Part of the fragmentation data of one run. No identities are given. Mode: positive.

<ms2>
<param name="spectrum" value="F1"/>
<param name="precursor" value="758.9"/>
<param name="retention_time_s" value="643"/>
<peak_mz>266.8 280.9 297.9 298.6 299.5 354.9 358.5 359.4 414.8 428.9 429.7 502.7 503.7 740.2</peak_mz>
<i>44 114 94 984 211 60 176 101 43 398 88 999 107 186</i>
</ms2>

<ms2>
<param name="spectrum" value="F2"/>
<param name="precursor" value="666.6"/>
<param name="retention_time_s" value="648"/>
<peak_mz>443.5 478.0 510.9 591.1 597.9 604.9 666.7</peak_mz>
<i>222 422 621 366 912 68 999</i>
</ms2>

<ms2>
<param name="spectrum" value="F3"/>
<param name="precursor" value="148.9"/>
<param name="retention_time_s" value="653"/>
<peak_mz>72.5 85.9 88.8 98.4 100.7 101.7 104.7 116.6 120.5 131.1 131.7 134.4 148.8</peak_mz>
<i>24 26 18 10 21 24 22 39 11 106 17 28 999</i>
</ms2>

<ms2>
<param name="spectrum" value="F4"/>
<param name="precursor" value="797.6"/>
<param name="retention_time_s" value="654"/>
<peak_mz>721.7 725.1 737.1 746.0 752.2 778.8 797.8</peak_mz>
<i>265 268 240 621 999 478 368</i>
</ms2>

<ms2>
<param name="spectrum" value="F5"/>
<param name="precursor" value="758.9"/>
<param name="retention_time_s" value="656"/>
<peak_mz>266.7 280.8 282.3 297.7 298.5 299.4 354.7 358.4 359.4 428.8 429.7 502.7 503.7 740.6</peak_mz>
<i>68 128 54 122 999 111 73 219 55 508 127 988 111 110</i>
</ms2>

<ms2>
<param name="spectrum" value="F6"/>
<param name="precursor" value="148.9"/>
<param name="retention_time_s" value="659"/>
<peak_mz>72.5 85.4 104.6 115.8 116.7 122.1 130.5 134.6 148.8</peak_mz>
<i>20 13 18 10 10 8 75 24 999</i>
</ms2>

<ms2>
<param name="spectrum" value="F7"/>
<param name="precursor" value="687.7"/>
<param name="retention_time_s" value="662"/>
<peak_mz>355.9 356.8 357.9 359.1 360.4 361.4 362.7 428.8 429.9 430.8 431.8 432.8 447.0 669.7</peak_mz>
<i>91 54 243 149 177 94 67 162 370 827 999 101 55 68</i>
</ms2>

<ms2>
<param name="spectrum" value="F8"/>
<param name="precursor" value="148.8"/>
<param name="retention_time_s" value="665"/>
<peak_mz>80.9 85.9 105.7 108.9 116.6 120.7 121.7 130.6 134.5 138.0 148.8</peak_mz>
<i>19 31 21 11 110 18 22 85 106 8 999</i>
</ms2>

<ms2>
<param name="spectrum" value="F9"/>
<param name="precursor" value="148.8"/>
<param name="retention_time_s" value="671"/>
<peak_mz>68.7 83.3 95.1 104.9 105.8 116.4 117.4 120.8 122.0 130.0 130.8 133.9 134.9 148.8</peak_mz>
<i>19 19 16 62 49 84 12 13 92 52 145 35 38 999</i>
</ms2>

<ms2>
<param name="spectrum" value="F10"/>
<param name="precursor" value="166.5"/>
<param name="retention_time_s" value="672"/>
<peak_mz>83.7 99.8 120.8 122.9 124.8 137.7 139.1 147.8 148.7 152.2 152.8 160.1 164.7 166.8</peak_mz>
<i>42 37 226 61 64 74 63 66 587 106 47 34 121 999</i>
</ms2>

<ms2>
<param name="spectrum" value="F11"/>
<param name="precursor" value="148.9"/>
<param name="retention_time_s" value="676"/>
<peak_mz>72.7 104.7 106.7 116.6 119.9 120.7 130.9 131.5 134.3 143.9 148.8</peak_mz>
<i>12 57 27 79 10 34 12 31 45 11 999</i>
</ms2>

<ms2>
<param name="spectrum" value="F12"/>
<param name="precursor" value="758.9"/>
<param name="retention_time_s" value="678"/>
<peak_mz>266.7 281.0 282.6 298.5 299.5 354.8 358.4 414.8 428.8 429.8 444.9 502.7 503.7 740.6</peak_mz>
<i>55 128 54 999 206 120 262 42 528 73 53 895 158 214</i>
</ms2>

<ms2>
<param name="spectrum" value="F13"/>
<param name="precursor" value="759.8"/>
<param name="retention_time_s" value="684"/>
<peak_mz>280.9 297.8 298.6 299.5 300.5 354.7 358.4 359.4 428.6 429.8 502.7 503.6 504.8 741.4</peak_mz>
<i>134 213 984 557 219 95 227 116 297 462 446 999 311 124</i>
</ms2>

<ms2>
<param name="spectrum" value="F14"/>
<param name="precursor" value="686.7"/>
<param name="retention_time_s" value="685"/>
<peak_mz>354.8 355.8 356.8 358.5 359.5 360.4 428.8 429.8 430.8 446.8 652.7 668.6</peak_mz>
<i>49 51 71 93 68 91 448 263 999 37 34 31</i>
</ms2>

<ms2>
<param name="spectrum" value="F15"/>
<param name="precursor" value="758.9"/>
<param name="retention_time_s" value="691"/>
<peak_mz>280.8 282.5 298.4 299.5 312.4 354.8 355.8 358.5 359.4 428.8 429.7 502.6 503.7 740.5</peak_mz>
<i>80 58 946 197 53 117 53 164 73 341 134 999 167 94</i>
</ms2>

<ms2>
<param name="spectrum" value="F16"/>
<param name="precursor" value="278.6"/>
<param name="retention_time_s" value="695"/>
<peak_mz>147.1 148.7 166.6 172.3 202.5 203.6 204.4 209.0 245.7 260.7 261.6 269.0 269.7 278.7</peak_mz>
<i>125 337 362 282 226 151 640 131 313 960 108 254 165 999</i>
</ms2>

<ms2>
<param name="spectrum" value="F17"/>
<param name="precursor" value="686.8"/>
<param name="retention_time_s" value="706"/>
<peak_mz>354.8 355.6 356.8 357.9 358.6 359.5 360.5 428.8 429.7 430.7 431.8 668.7 685.0 686.9</peak_mz>
<i>44 53 54 50 93 66 162 366 377 999 157 47 56 43</i>
</ms2>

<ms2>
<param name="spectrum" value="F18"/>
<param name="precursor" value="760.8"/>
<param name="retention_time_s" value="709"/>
<peak_mz>282.9 298.5 299.5 300.5 359.4 428.7 429.7 430.7 502.6 503.7 504.7 505.8 742.7 759.2</peak_mz>
<i>114 603 474 441 126 211 189 522 321 459 999 118 130 128</i>
</ms2>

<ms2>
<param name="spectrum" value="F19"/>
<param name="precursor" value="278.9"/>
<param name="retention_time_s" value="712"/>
<peak_mz>122.7 148.8 150.8 166.6 203.2 204.6 219.0 220.8 247.9 250.6 259.9 260.8 261.9 278.9</peak_mz>
<i>36 312 38 490 38 999 33 40 39 65 52 110 77 166</i>
</ms2>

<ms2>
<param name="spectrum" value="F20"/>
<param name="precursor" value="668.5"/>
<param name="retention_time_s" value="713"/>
<peak_mz>268.7 320.6 440.0 504.4 527.5 530.1 578.0 594.9 659.9 660.6 668.8</peak_mz>
<i>120 107 999 167 115 112 123 125 247 82 239</i>
</ms2>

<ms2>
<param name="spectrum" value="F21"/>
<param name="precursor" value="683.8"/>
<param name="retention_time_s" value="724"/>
<peak_mz>268.9 284.6 354.8 357.9 358.5 372.5 428.7 684.0</peak_mz>
<i>21 64 107 86 180 36 999 49</i>
</ms2>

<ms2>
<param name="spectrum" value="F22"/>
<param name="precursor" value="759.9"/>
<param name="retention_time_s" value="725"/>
<peak_mz>297.5 298.6 299.6 300.5 358.6 359.5 428.8 429.8 430.8 502.7 503.7 504.7 741.6 759.9</peak_mz>
<i>139 999 734 264 268 184 349 363 313 424 729 403 123 93</i>
</ms2>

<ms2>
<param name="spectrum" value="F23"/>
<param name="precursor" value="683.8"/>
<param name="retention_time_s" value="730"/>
<peak_mz>238.5 268.8 284.7 298.4 312.4 354.8 358.4 428.8 444.8 446.6 460.3 683.9</peak_mz>
<i>51 36 40 21 31 100 522 999 34 26 40 47</i>
</ms2>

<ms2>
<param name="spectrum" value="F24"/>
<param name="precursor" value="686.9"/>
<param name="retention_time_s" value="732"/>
<peak_mz>354.9 355.8 356.7 358.4 359.5 360.4 361.3 428.8 429.9 430.8 431.8 446.7 685.0 686.8</peak_mz>
<i>83 73 135 191 186 232 61 661 789 999 365 97 128 137</i>
</ms2>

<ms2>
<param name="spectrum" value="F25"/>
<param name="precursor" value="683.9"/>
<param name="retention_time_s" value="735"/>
<peak_mz>284.6 354.8 358.4 428.7 446.2 683.7</peak_mz>
<i>51 130 269 999 32 101</i>
</ms2>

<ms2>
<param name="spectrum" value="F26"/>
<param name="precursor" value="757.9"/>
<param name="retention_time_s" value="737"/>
<peak_mz>266.8 280.8 282.6 297.7 298.5 312.5 344.4 354.8 358.2 414.7 428.7 502.6 676.1 740.0</peak_mz>
<i>80 46 33 80 999 50 27 52 208 55 321 535 26 39</i>
</ms2>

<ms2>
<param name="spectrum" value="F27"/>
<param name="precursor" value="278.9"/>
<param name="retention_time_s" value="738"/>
<peak_mz>122.8 148.9 166.1 166.7 179.9 193.8 204.5 242.6 245.9 250.8 260.8 264.2 274.6 278.9</peak_mz>
<i>30 408 53 487 24 62 999 81 23 78 129 43 63 522</i>
</ms2>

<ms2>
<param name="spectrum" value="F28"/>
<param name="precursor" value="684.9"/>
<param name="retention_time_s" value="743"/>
<peak_mz>284.5 298.5 341.8 354.8 355.8 357.3 358.5 359.5 428.8 429.8 444.7 666.5 683.1 684.9</peak_mz>
<i>24 25 23 197 36 23 233 63 999 280 62 66 35 50</i>
</ms2>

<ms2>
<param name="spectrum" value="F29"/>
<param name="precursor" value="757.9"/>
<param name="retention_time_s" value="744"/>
<peak_mz>268.7 280.7 282.1 284.7 294.9 297.9 298.5 354.5 357.8 358.5 428.7 502.7 519.0 714.3</peak_mz>
<i>33 47 35 29 29 98 999 39 64 129 371 419 33 30</i>
</ms2>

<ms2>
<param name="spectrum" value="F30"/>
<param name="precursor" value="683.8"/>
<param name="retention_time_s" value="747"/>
<peak_mz>224.6 238.2 268.6 298.4 354.7 358.4 372.3 427.9 428.8 460.1 683.8</peak_mz>
<i>26 25 22 29 84 336 44 34 999 26 136</i>
</ms2>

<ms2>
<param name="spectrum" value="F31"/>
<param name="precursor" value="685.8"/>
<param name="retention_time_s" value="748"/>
<peak_mz>340.7 354.7 355.7 356.7 358.5 359.4 360.4 428.8 429.8 430.8 445.9 667.7</peak_mz>
<i>21 104 90 35 134 95 85 544 999 368 42 31</i>
</ms2>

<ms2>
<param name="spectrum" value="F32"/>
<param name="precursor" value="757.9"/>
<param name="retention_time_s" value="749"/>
<peak_mz>266.8 280.9 282.6 297.7 298.4 312.4 344.6 354.6 357.8 358.4 428.7 502.6</peak_mz>
<i>45 25 31 23 999 21 30 43 59 141 231 475</i>
</ms2>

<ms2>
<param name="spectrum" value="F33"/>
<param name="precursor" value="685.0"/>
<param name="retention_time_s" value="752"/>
<peak_mz>268.7 354.8 355.8 358.5 359.4 428.0 428.8 429.8 444.7 445.7 460.5 666.3 684.8</peak_mz>
<i>27 118 53 196 154 20 999 564 34 29 23 25 153</i>
</ms2>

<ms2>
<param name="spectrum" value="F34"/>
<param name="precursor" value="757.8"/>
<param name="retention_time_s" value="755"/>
<peak_mz>221.2 266.8 282.6 296.7 298.4 312.5 344.6 354.8 358.3 414.9 428.7 502.7 739.1 757.9</peak_mz>
<i>39 174 137 113 999 41 53 70 358 86 130 591 54 47</i>
</ms2>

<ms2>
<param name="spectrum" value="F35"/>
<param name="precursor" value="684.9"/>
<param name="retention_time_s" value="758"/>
<peak_mz>284.6 285.6 354.8 355.8 358.2 358.8 359.5 373.8 386.4 428.8 429.8 444.8 666.6 683.1</peak_mz>
<i>46 20 57 48 189 35 134 30 25 999 429 36 33 24</i>
</ms2>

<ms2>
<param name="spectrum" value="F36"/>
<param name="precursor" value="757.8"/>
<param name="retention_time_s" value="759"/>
<peak_mz>266.8 280.9 282.6 297.7 298.5 341.6 354.8 357.8 358.5 414.6 428.7 460.6 502.0 502.7</peak_mz>
<i>190 70 105 71 999 46 100 46 271 63 286 45 66 741</i>
</ms2>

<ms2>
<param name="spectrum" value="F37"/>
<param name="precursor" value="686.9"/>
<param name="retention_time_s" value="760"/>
<peak_mz>354.8 356.9 357.9 358.7 359.6 360.5 428.8 429.8 430.7 431.8 446.5 668.5 685.0 686.6</peak_mz>
<i>48 48 41 60 84 69 554 339 999 155 37 130 50 62</i>
</ms2>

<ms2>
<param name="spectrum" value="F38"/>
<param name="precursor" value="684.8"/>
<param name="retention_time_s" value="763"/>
<peak_mz>354.8 355.8 357.3 358.4 359.3 428.7 429.8 444.5 666.7 684.9</peak_mz>
<i>128 31 28 143 75 999 311 29 41 54</i>
</ms2>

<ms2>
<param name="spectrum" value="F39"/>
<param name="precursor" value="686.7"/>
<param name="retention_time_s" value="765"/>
<peak_mz>354.8 355.8 356.8 358.3 359.8 360.6 428.8 429.9 430.8 431.7 445.5 446.7 668.6 677.9</peak_mz>
<i>37 28 95 152 109 119 382 341 999 56 26 49 44 27</i>
</ms2>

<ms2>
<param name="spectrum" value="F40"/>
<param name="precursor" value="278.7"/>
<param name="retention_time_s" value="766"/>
<peak_mz>148.7 166.5 178.7 184.7 203.8 204.6 220.7 242.6 245.0 249.0 250.6 260.6 263.3 278.8</peak_mz>
<i>359 100 85 109 135 999 159 185 235 99 85 669 93 577</i>
</ms2>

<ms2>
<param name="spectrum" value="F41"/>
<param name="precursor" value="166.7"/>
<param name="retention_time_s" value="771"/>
<peak_mz>69.9 104.7 110.7 120.7 122.7 124.6 137.7 138.8 139.7 147.8 148.7 149.5 152.5 166.9</peak_mz>
<i>31 29 27 39 66 48 23 55 24 77 427 48 30 999</i>
</ms2>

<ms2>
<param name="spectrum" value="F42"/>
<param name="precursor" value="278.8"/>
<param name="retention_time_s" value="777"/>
<peak_mz>122.8 149.0 166.5 178.9 204.4 218.3 220.2 246.5 247.9 248.8 260.4 261.6 263.7 278.8</peak_mz>
<i>78 316 279 40 999 64 56 72 65 64 196 59 114 366</i>
</ms2>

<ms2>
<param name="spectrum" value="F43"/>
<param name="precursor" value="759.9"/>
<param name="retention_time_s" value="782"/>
<peak_mz>281.0 297.6 298.5 299.5 300.4 358.2 359.6 428.7 429.7 430.8 502.7 503.7 504.8 741.6</peak_mz>
<i>78 70 999 548 146 168 105 327 328 113 420 810 288 116</i>
</ms2>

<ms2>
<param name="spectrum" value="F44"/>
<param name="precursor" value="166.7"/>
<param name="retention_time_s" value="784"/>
<peak_mz>83.9 104.8 106.3 119.8 120.8 121.7 124.6 130.7 138.9 147.6 148.7 149.7 152.4 166.9</peak_mz>
<i>18 48 37 24 117 34 32 37 60 49 392 41 59 999</i>
</ms2>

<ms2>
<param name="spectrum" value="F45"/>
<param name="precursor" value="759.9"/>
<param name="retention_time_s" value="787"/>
<peak_mz>297.8 298.6 299.6 300.5 358.4 359.4 360.4 428.8 429.8 430.8 502.8 503.7 504.7 741.5</peak_mz>
<i>194 999 612 242 149 154 155 275 370 178 508 747 329 145</i>
</ms2>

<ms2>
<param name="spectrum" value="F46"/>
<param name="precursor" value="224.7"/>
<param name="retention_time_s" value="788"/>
<peak_mz>104.8 120.6 136.7 148.6 162.5 164.6 178.2 180.7 182.8 192.6 196.7 205.5 206.8 224.8</peak_mz>
<i>78 54 51 60 44 101 98 265 45 75 458 234 999 875</i>
</ms2>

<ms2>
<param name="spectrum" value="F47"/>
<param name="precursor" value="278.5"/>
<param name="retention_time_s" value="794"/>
<peak_mz>128.4 149.0 152.6 155.0 166.5 203.9 204.5 218.7 230.9 245.7 249.8 259.8 260.6 278.9</peak_mz>
<i>113 570 132 90 497 164 884 153 153 109 116 179 681 999</i>
</ms2>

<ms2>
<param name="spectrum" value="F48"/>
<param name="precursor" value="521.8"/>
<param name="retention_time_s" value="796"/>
<peak_mz>215.7 239.4 297.4 301.3 333.6 349.9 351.3 394.7 395.5 408.9 409.6 505.7 521.8</peak_mz>
<i>22 23 76 31 68 24 177 30 524 44 999 22 45</i>
</ms2>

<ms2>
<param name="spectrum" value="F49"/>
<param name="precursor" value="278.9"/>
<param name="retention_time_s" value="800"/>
<peak_mz>146.9 148.8 161.5 166.5 176.9 195.1 204.0 204.6 224.1 232.7 243.5 246.7 260.8 278.8</peak_mz>
<i>115 732 85 916 160 133 199 999 74 190 150 82 641 588</i>
</ms2>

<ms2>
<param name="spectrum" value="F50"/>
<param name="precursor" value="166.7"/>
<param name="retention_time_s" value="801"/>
<peak_mz>80.7 108.9 110.8 119.8 120.8 122.7 134.6 138.7 148.6 149.5 151.8 152.6 163.6 166.8</peak_mz>
<i>51 15 40 124 100 41 61 200 500 102 36 93 65 999</i>
</ms2>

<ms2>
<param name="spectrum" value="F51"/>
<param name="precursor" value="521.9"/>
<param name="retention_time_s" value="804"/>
<peak_mz>221.8 297.7 298.5 300.0 333.4 351.0 377.7 395.5 409.6 521.8</peak_mz>
<i>33 32 24 23 62 92 34 430 999 226</i>
</ms2>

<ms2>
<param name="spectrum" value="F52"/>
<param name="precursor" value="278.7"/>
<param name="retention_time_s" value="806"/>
<peak_mz>115.6 148.6 164.6 166.7 204.5 217.4 220.1 232.9 236.0 250.6 259.7 260.7 264.2 279.0</peak_mz>
<i>135 403 100 584 999 287 146 82 111 97 230 635 352 828</i>
</ms2>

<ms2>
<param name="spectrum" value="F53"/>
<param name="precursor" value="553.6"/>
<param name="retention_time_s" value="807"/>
<peak_mz>296.6 325.8 354.7 370.3 418.6 432.7 445.8 455.0 481.4 508.7 516.4 517.7 536.7 538.4</peak_mz>
<i>191 299 134 172 683 92 84 244 305 893 460 349 999 394</i>
</ms2>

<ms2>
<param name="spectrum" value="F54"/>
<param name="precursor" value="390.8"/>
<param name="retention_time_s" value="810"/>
<peak_mz>112.5 148.8 166.6 258.8 260.3 277.6 278.6</peak_mz>
<i>27 999 612 26 267 27 882</i>
</ms2>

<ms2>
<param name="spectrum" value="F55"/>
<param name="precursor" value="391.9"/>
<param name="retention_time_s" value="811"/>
<peak_mz>112.5 148.9 166.7 258.8 259.9 260.5 278.6 279.6</peak_mz>
<i>40 728 252 28 205 341 999 47</i>
</ms2>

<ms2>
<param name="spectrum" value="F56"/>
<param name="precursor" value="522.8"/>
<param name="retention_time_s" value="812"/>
<peak_mz>258.4 298.7 299.6 301.3 312.3 351.0 352.3 395.5 396.4 409.6 410.7 477.0 503.9 522.8</peak_mz>
<i>66 50 114 51 79 94 67 577 299 999 378 74 75 71</i>
</ms2>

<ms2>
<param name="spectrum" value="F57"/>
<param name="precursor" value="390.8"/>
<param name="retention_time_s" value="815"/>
<peak_mz>112.6 148.9 166.6 260.4 278.6</peak_mz>
<i>47 999 559 223 870</i>
</ms2>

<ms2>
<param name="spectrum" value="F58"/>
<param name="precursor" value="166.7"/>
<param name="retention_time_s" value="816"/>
<peak_mz>70.7 78.7 83.7 104.8 110.9 119.9 120.8 133.8 134.6 138.7 148.1 148.8 152.6 166.8</peak_mz>
<i>38 20 29 81 27 71 51 44 86 62 39 470 82 999</i>
</ms2>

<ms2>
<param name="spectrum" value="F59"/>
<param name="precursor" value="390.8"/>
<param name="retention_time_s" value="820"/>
<peak_mz>112.5 148.9 166.6 259.9 260.6 278.0 278.7</peak_mz>
<i>23 999 465 96 106 45 790</i>
</ms2>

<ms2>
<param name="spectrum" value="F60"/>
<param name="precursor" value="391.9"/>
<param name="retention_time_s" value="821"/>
<peak_mz>112.5 148.9 166.7 259.5 260.4 277.8 278.6</peak_mz>
<i>56 598 289 87 458 35 999</i>
</ms2>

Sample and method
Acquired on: LCQ Advantage
Study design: Pseudomonas aeruginosa PA14 was grown with or without the bile acid taurolithocholic acid (TLCA) to see how it alters specialized metabolism. Extracts were separated into fractions A-G and analysed by tandem MS, with media-only and media plus TLCA controls.
Sample: treatment: untreated; run type: medium control
Dataset: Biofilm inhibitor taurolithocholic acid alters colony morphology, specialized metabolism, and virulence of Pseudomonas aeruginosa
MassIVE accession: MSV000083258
